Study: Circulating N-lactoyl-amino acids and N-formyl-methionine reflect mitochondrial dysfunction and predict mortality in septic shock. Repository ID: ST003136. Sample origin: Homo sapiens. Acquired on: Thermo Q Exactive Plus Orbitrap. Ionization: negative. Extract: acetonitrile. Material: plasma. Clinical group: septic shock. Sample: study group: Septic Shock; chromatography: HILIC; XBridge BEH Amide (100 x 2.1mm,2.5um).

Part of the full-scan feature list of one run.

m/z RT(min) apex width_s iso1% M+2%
369.086 3.87 1.0e5 5 - -
691.337 3.87 1.0e5 5 - -
321.634 3.87 1.0e5 7 - -
215.015 3.87 1.0e5 10 - -
491.168 3.87 9.6e4 10 - -
239.129 3.87 9.3e4 15 - -
461.276 3.87 9.2e4 5 - -
839.263 3.87 8.7e4 7 - -
286.772 3.87 8.7e4 16 - -
553.338 3.87 7.9e4 6 - -
169.834 3.87 7.8e4 20 - -
167.837 3.87 7.3e4 15 - -
282.778 3.87 7.3e4 14 - -
278.975 3.87 6.8e4 15 - -
138.020 3.87 6.4e4 44 - -
471.260 3.89 8.6e5 6 23 -
333.652 3.89 6.8e5 6 45 -
84.951 3.89 6.3e5 21 - -
269.067 3.89 5.6e5 6 - -
344.055 3.89 5.2e5 6 - -
469.245 3.89 4.4e5 7 29 -
479.229 3.89 3.4e5 11 - -
363.049 3.89 3.3e5 6 - -
327.072 3.89 2.8e5 7 - -
528.090 3.89 2.7e5 6 - -
261.631 3.89 2.3e5 5 - -
696.219 3.89 1.9e5 7 38 -
346.052 3.89 1.8e5 6 - -
332.154 3.89 1.7e5 5 - -
140.913 3.89 1.3e5 19 - -
365.046 3.89 1.1e5 5 - -
246.081 3.89 1.1e5 5 - -
272.796 3.89 9.1e4 14 - -
186.077 3.89 8.7e4 16 - -
278.107 3.89 8.2e4 6 - -
179.038 3.89 7.7e4 16 - -
171.139 3.89 7.4e4 28 - -
124.040 3.89 6.5e4 14 - -
138.056 3.89 6.0e4 12 - -
133.051 3.91 8.3e5 6 - -
241.145 3.91 8.1e5 7 15 -
288.629 3.91 3.8e5 7 25 -
189.034 3.91 3.7e5 5 - -
561.248 3.91 2.8e5 5 - -
285.208 3.91 2.5e5 6 - -
781.814 3.91 2.2e5 6 - -
276.978 3.91 1.9e5 16 - -
295.121 3.91 1.6e5 4 - -
464.183 3.91 1.6e5 4 - -
480.215 3.91 1.5e5 6 - -
429.167 3.91 1.5e5 5 - -
298.166 3.91 1.5e5 5 - -
283.156 3.91 1.5e5 7 - -
255.114 3.91 1.4e5 18 - -
476.183 3.91 1.4e5 16 - -
467.229 3.91 1.2e5 10 - -
155.046 3.91 9.8e4 6 - -
294.615 3.91 8.2e4 5 - -
783.811 3.91 7.8e4 5 - -
613.179 3.91 7.2e4 9 - -
319.140 3.91 6.4e4 12 - -
87.020 3.91 5.7e4 11 - -
261.088 3.93 4.4e5 7 - -
223.098 3.93 2.9e5 6 - -
513.271 3.93 2.4e5 7 - -
266.804 3.93 2.3e5 16 - -
272.100 3.93 2.3e5 5 - -
220.065 3.93 1.7e5 5 - -
154.881 3.93 1.5e5 18 - -
293.105 3.93 1.2e5 11 - -
129.019 3.96 5.3e5 9 - -
207.008 3.96 4.8e5 5 - -
201.054 3.96 4.6e5 9 - -
99.046 3.96 3.6e5 6 - -
191.020 3.96 2.5e5 10 - -
441.214 3.96 2.3e5 6 - -
233.103 3.96 2.0e5 10 - -
459.224 3.96 1.8e5 10 26 -
325.081 3.96 1.7e5 9 - -
212.840 3.96 1.3e5 15 - -
181.124 3.96 1.0e5 5 - -
308.617 3.96 9.6e4 5 - -
83.051 3.96 9.3e4 5 - -
459.261 3.96 9.2e4 6 - -
242.985 3.96 8.0e4 5 - -
156.030 3.96 7.8e4 6 - -
161.082 3.96 7.6e4 6 - -
328.757 3.96 7.4e4 12 - -
143.046 3.96 6.7e4 5 - -
184.062 3.96 6.2e4 5 - -
132.954 3.96 5.0e4 6 - -
172.098 3.98 2.7e5 6 - -
236.057 3.98 2.2e5 8 - -
173.004 3.98 1.7e5 10 - -
271.156 3.98 1.3e5 9 - -
326.760 3.98 9.5e4 14 - -
175.001 3.98 6.9e4 6 - -
324.763 3.98 6.1e4 11 - -
226.817 3.98 6.0e4 9 - -
232.119 3.98 6.0e4 6 - -
386.716 3.98 4.9e4 6 - -
288.770 3.98 4.3e4 6 - -
330.754 3.98 3.9e4 5 - -
279.023 4.00 1.7e5 6 - -
156.013 4.00 1.4e5 12 - -
119.017 4.00 1.1e5 21 - -
112.023 4.00 1.1e5 6 - -
273.092 4.00 9.6e4 15 - -
215.068 4.00 9.2e4 9 - -
330.138 4.00 9.0e4 8 - -
153.031 4.00 4.6e4 7 - -
257.044 4.00 4.4e4 5 - -
373.102 4.00 3.5e4 6 - -
447.261 4.02 7.4e5 6 24 -
187.073 4.02 4.1e5 6 - -
631.242 4.02 3.9e5 5 33 -
252.979 4.02 1.2e5 6 - -
182.032 4.02 1.1e5 17 - -
185.022 4.02 9.8e4 13 - -
331.159 4.02 8.5e4 5 - -
256.094 4.02 8.4e4 12 - -
587.288 4.02 8.3e4 6 - -
373.180 4.02 7.2e4 5 - -
121.944 4.02 6.5e4 9 - -
110.036 4.02 3.2e4 5 - -
124.002 4.04 1.8e5 17 - -
175.098 4.04 1.7e5 6 - -
283.192 4.04 1.6e5 6 - -
209.013 4.04 1.5e5 6 - -
295.155 4.04 1.4e5 4 - -
273.108 4.04 1.1e5 9 - -
314.198 4.04 9.4e4 5 - -
245.115 4.04 8.3e4 5 - -
174.114 4.04 6.3e4 5 - -
174.023 4.04 4.4e4 5 - -
166.062 4.04 3.7e4 6 - -
250.982 4.04 3.5e4 5 - -
96.960 4.04 3.1e4 6 - -
539.250 4.06 7.5e5 6 31 -
227.104 4.06 5.8e5 6 - -
217.053 4.06 3.5e5 5 - -
327.652 4.06 3.2e5 7 - -
757.273 4.06 2.1e5 10 - -
243.018 4.06 1.8e5 6 - -
239.060 4.06 9.4e4 5 - -
122.033 4.06 5.8e4 9 - -
253.218 4.06 5.0e4 9 - -
131.035 4.08 7.3e5 7 - -
302.110 4.08 6.6e5 6 - -
87.045 4.08 6.5e5 8 - -
271.626 4.08 6.1e5 7 25 -
111.020 4.08 6.1e5 6 - -
155.010 4.08 5.4e5 6 - -
188.056 4.08 3.6e5 6 - -
307.609 4.08 3.5e5 6 37 -
417.265 4.08 3.2e5 7 - -
220.065 4.08 2.4e5 5 - -
261.041 4.08 2.3e5 6 - -
443.156 4.08 2.3e5 5 - -
453.242 4.08 1.9e5 7 - -
147.030 4.08 1.8e5 17 - -
544.258 4.08 1.7e5 7 - -
205.052 4.08 1.3e5 5 - -
116.051 4.08 9.5e4 5 - -
171.028 4.10 8.3e5 18 - -
277.074 4.10 7.0e5 8 - -
270.976 4.10 6.3e5 13 - -
216.981 4.10 4.5e5 6 - -
98.949 4.10 3.2e5 7 - -
311.082 4.10 3.1e5 11 - -
260.083 4.10 2.9e5 8 - -
276.077 4.10 2.1e5 5 - -
174.038 4.10 1.9e5 12 - -
356.071 4.10 1.7e5 6 - -
269.979 4.10 1.5e5 13 - -
147.045 4.12 8.7e5 7 - -
196.048 4.12 7.7e5 5 - -
192.066 4.12 5.4e5 7 - -
357.067 4.12 5.3e5 6 - -
163.061 4.12 4.5e5 8 - -
162.839 4.12 4.1e5 5 - -
261.008 4.12 2.8e5 9 - -
343.067 4.12 2.6e5 5 - -
287.990 4.12 2.3e5 12 - -
148.980 4.12 2.3e5 9 - -
264.089 4.12 2.1e5 5 - -
162.023 4.12 1.9e5 5 - -
277.015 4.12 1.7e5 5 - -
345.087 4.14 5.4e5 6 - -
253.093 4.14 4.7e5 6 - -
146.983 4.14 4.6e5 13 - -
217.012 4.14 2.8e5 7 - -
243.968 4.14 2.7e5 7 - -
222.011 4.14 2.2e5 6 - -
160.041 4.14 2.1e5 12 - -
311.090 4.14 1.9e5 5 - -
144.046 4.14 1.1e5 12 - -
125.001 4.16 4.1e5 8 - -
207.078 4.16 3.5e5 8 - -
298.990 4.16 3.3e5 7 - -
